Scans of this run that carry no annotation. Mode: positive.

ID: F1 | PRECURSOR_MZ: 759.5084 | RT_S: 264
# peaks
[177.1265,105]
[184.0726,433]
[185.0753,82]
[219.1740,771]
[630.3243,23]
[655.3820,33]
[686.4147,32]
[742.4706,180]
[759.5073,999]

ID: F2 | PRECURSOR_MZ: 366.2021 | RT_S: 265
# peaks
[88.1121,420]
[180.0845,50]
[201.0565,53]
[223.1042,217]
[239.1479,57]
[279.0942,999]
[282.1839,78]
[283.1679,70]
[324.1961,142]
[324.2231,50]
[331.2477,67]
[331.9481,51]
[348.2040,52]
[366.2042,626]

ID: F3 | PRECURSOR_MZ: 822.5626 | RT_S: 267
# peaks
[184.0723,146]
[219.1738,25]
[220.1755,11]
[350.1689,79]
[351.1750,52]
[513.2752,12]
[568.3453,35]
[569.3409,56]
[695.5203,8]
[763.4951,25]
[787.5099,220]
[804.5524,552]
[805.5151,21]
[822.5577,999]

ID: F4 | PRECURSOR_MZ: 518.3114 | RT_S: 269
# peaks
[83.0844,75]
[88.1108,100]
[100.1126,602]
[102.0899,89]
[180.9776,101]
[360.3253,678]
[361.1916,235]
[417.1572,752]
[417.2512,289]
[435.2149,98]
[458.2662,101]
[458.2940,76]
[473.3136,205]
[518.3155,999]

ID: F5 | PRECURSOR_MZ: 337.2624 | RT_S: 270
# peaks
[59.0636,161]
[84.0839,136]
[127.0908,177]
[152.0443,86]
[194.0864,426]
[196.1466,122]
[216.9500,999]
[238.1578,185]
[254.1470,567]
[256.9625,168]
[279.0952,338]
[295.1812,210]
[295.2051,180]
[319.2253,94]

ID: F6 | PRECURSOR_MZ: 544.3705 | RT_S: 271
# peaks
[55.0606,13]
[83.0844,11]
[100.1129,325]
[227.0039,44]
[237.0422,36]
[417.1539,36]
[484.1089,38]
[484.1741,26]
[484.2051,51]
[509.3508,66]
[544.3639,999]

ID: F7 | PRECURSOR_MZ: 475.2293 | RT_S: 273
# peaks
[147.0206,74]
[147.1171,20]
[148.0238,31]
[149.0252,26]
[165.0308,28]
[229.0016,22]
[335.1760,25]
[361.0977,26]
[362.1006,40]
[363.1030,73]
[417.1596,73]
[418.1626,294]
[419.1655,999]
[475.2273,680]

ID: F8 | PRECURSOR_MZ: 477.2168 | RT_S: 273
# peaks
[57.0724,24]
[159.0808,34]
[193.0408,30]
[213.1636,48]
[215.1429,129]
[223.0520,195]
[243.1746,53]
[271.2059,230]
[279.1148,340]
[305.0341,189]
[335.1773,651]
[361.0970,469]
[417.1591,999]
[477.2169,75]

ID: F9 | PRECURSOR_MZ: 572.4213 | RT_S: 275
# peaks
[100.1139,98]
[223.0563,19]
[335.1807,52]
[361.1991,66]
[417.1422,45]
[417.1639,68]
[417.2455,19]
[417.2650,64]
[473.3011,21]
[473.3248,134]
[519.4762,29]
[555.3704,30]
[555.4911,15]
[572.4225,999]

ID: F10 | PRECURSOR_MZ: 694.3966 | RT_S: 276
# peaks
[74.0988,119]
[509.1839,6]
[579.5353,102]
[621.3089,27]
[694.3992,999]

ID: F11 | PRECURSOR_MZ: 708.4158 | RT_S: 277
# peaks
[88.0762,44]
[88.1136,340]
[509.1850,14]
[565.2490,13]
[621.3110,125]
[706.1502,23]
[708.4058,999]

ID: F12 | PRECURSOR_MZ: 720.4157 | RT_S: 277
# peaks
[55.0578,8]
[83.0872,23]
[100.1133,217]
[433.1546,6]
[509.1869,16]
[565.2488,14]
[621.3107,253]
[718.1166,22]
[720.4139,999]

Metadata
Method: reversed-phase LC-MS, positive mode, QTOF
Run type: pooled QC
Title: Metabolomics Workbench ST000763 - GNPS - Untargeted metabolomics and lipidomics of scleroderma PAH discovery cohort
